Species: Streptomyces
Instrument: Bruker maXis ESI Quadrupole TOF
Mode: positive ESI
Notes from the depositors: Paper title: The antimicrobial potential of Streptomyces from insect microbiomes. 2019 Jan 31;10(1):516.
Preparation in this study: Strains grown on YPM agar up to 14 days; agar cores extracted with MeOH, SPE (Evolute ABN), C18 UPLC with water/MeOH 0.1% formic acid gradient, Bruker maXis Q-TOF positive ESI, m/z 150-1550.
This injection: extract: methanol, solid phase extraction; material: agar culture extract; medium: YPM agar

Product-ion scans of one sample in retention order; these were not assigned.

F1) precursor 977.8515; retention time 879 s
158.964 2
200.953 3
226.952 3
937.862 3
938.862 4
939.863 3
940.859 2
975.840 2
977.853 100

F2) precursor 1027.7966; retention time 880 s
158.965 4
200.954 6
226.952 7
297.300 4
615.501 5
1022.860 4
1023.842 4
1025.802 53
1027.799 100

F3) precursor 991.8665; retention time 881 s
158.967 5
200.952 7
226.953 8
938.865 6
939.869 3
991.869 100

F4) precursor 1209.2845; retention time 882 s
147.068 20
207.033 28
221.085 99
222.087 29
226.953 21
281.051 100
282.051 47
283.049 29
295.103 16
341.017 43
342.018 20
343.015 25
355.069 99
356.070 58
357.067 40
358.068 19
415.035 19
429.089 39
430.088 37
431.086 39
1207.288 93
1209.291 92

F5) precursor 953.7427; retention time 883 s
158.965 1
179.003 1
180.999 1
193.055 2
200.954 1
226.954 2
277.147 1
297.297 4
298.299 2
311.312 2
316.307 1
329.323 1
445.335 2
446.335 2
529.427 1
530.426 1
950.823 2
951.713 1
953.744 100

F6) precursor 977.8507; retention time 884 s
200.953 2
226.952 4
937.860 1
938.861 2
939.864 3
977.854 100

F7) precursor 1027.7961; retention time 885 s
158.967 4
200.952 7
226.951 15
297.298 4
783.685 4
1025.801 67
1027.798 100

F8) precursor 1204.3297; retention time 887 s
147.068 20
207.033 32
221.085 90
222.085 18
223.082 10
281.051 100
282.052 27
283.048 12
295.104 14
299.060 11
341.017 43
342.018 20
343.015 10
355.070 89
356.070 32
357.069 20
415.036 21
416.036 12
429.087 53
430.088 29
431.087 15
503.107 16

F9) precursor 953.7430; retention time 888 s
179.002 1
193.053 1
200.951 2
226.952 2
277.147 1
297.297 3
298.299 2
312.315 1
381.391 1
445.335 1
446.338 1
519.314 1
529.425 2
530.431 2
531.428 2
547.438 1
614.853 1
949.818 1
951.744 1
953.744 100

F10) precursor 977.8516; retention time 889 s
158.965 2
179.003 2
200.953 2
226.952 2
937.868 2
938.860 3
939.868 2
941.852 1
977.853 100

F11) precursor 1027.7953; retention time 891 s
200.953 5
226.951 7
297.298 4
615.502 4
1023.867 4
1025.801 55
1027.798 100

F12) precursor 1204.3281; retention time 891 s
147.068 19
207.033 48
208.034 9
221.085 96
222.086 21
266.999 12
281.052 90
282.052 25
283.049 21
295.103 18
299.062 10
341.018 55
342.019 13
343.014 12
355.069 100
356.070 32
357.068 20
415.036 26
429.088 74
430.088 29
431.086 18
503.106 17

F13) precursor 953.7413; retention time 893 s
179.002 1
180.004 1
193.054 1
200.953 2
226.953 2
297.296 3
298.301 1
311.313 2
315.307 1
329.321 1
431.282 1
445.331 1
446.335 1
449.291 1
462.327 1
529.430 2
530.430 2
698.621 1
949.823 1
950.827 1
951.736 1
953.744 100

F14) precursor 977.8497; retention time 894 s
200.953 2
226.951 2
937.861 2
938.863 3
939.868 3
975.842 2
977.854 100

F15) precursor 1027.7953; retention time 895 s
158.964 7
200.953 10
226.953 8
311.312 4
1025.802 61
1027.797 100

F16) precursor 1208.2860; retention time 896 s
147.068 19
207.033 29
221.085 94
222.086 26
223.082 15
281.051 84
282.051 25
283.049 19
295.102 19
299.061 17
341.017 37
342.019 17
343.015 17
355.070 100
356.069 34
357.067 24
415.037 22
429.088 48
430.088 23
431.086 26
503.105 16
1208.291 72

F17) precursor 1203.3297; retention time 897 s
147.068 17
207.034 30
221.085 82
222.086 15
223.082 8
266.999 9
281.051 90
282.051 20
283.050 9
295.102 27
299.063 11
341.018 42
342.018 19
355.069 100
356.070 30
357.068 18
369.121 8
415.036 15
429.088 59
430.090 21
431.086 13
503.107 17

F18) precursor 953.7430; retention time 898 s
158.966 1
179.003 2
193.055 1
200.952 1
226.952 2
279.145 1
297.297 3
298.299 1
311.313 1
315.307 2
329.326 1
431.285 1
445.338 1
446.333 1
529.428 2
530.432 1
547.439 1
698.620 1
953.744 100

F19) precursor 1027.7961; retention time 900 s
158.966 4
200.955 6
226.951 10
1022.868 4
1023.869 4
1025.802 56
1027.799 100

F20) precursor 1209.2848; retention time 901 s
147.067 31
207.033 45
221.085 100
222.085 32
223.083 22
281.051 83
282.051 37
283.050 28
295.103 28
341.017 50
342.018 25
343.016 26
355.069 87
356.070 48
357.068 41
417.034 17
429.089 54
430.089 32
431.086 36
503.108 14
1207.286 85
1209.286 99

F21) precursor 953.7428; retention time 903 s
179.002 1
200.954 1
226.951 2
263.094 1
277.148 1
279.143 1
297.296 2
298.301 1
311.313 2
315.305 1
329.323 1
445.332 2
529.428 2
530.430 1
531.430 1
547.440 1
697.609 1
950.823 1
953.744 100

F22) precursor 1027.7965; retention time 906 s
200.953 5
226.953 10
249.082 4
297.297 6
311.315 9
1025.800 62
1027.797 100

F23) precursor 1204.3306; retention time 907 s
147.067 25
207.034 39
221.085 85
222.086 23
223.082 14
239.095 12
281.051 100
282.052 21
283.050 15
295.103 22
299.062 11
341.017 49
342.018 20
355.069 97
356.069 30
357.066 28
415.036 25
416.035 12
429.088 71
430.089 25
431.086 17
503.106 17

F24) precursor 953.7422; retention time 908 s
158.965 1
193.054 1
200.953 1
226.953 1
263.095 1
277.147 1
297.296 3
298.300 2
311.313 1
315.307 2
329.323 1
382.394 1
431.278 1
445.335 2
446.333 1
529.427 2
530.427 3
531.426 1
697.616 1
951.720 1
951.878 1
953.744 100

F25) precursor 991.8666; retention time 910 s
200.952 5
226.953 6
991.867 100

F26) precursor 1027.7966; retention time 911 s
200.954 5
226.950 7
249.074 5
417.267 7
1022.866 6
1023.857 5
1025.802 71
1027.799 100

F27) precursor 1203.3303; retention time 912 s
147.068 19
207.033 31
221.085 92
222.086 12
223.084 11
281.051 100
282.051 24
283.049 20
295.103 28
299.061 14
341.018 50
342.018 19
343.015 11
355.069 100
356.070 35
357.067 25
369.121 11
415.035 28
429.088 68
430.088 30
431.087 19
503.106 18

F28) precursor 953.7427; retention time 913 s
158.966 1
179.002 1
193.054 1
200.952 1
226.951 1
277.147 2
297.297 3
298.299 2
311.314 2
312.317 1
315.306 2
371.315 1
433.289 1
445.334 2
529.428 1
530.427 2
548.435 1
697.622 1
698.612 1
950.824 1
951.868 1
953.744 100

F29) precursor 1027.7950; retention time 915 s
158.966 5
200.953 9
226.952 12
298.303 3
1023.866 5
1025.801 44
1027.799 100

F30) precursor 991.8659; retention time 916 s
158.966 4
226.953 7
991.868 100

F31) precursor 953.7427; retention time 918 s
179.003 1
193.017 1
193.053 1
200.953 2
213.202 1
226.951 2
297.296 5
298.300 2
311.312 2
312.316 1
315.308 1
431.283 1
445.334 1
529.426 3
530.433 2
531.428 1
547.441 1
697.611 1
949.820 1
950.821 1
951.731 1
953.743 100

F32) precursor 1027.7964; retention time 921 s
200.951 5
226.950 8
297.295 4
1022.864 9
1025.803 64
1027.798 100

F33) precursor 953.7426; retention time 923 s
158.965 1
179.002 1
194.055 1
200.953 2
226.953 2
277.150 2
297.296 5
298.299 1
311.313 2
312.312 1
315.308 1
316.309 1
381.390 1
431.283 1
445.333 2
446.336 1
529.432 2
530.432 1
531.431 1
697.614 1
949.817 1
953.744 100

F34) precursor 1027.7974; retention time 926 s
200.954 8
226.952 13
602.478 4
1022.857 5
1025.802 46
1027.800 100

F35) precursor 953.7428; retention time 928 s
158.968 1
180.002 1
193.054 2
200.953 2
226.953 2
253.017 1
297.297 4
298.299 1
311.316 2
312.314 1
432.284 1
445.332 1
478.878 1
529.428 1
530.431 3
697.609 1
698.614 1
951.873 1
953.745 100

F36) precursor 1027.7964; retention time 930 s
200.954 5
226.952 8
311.313 3
381.389 3
417.267 3
1022.869 5
1025.802 52
1027.798 100
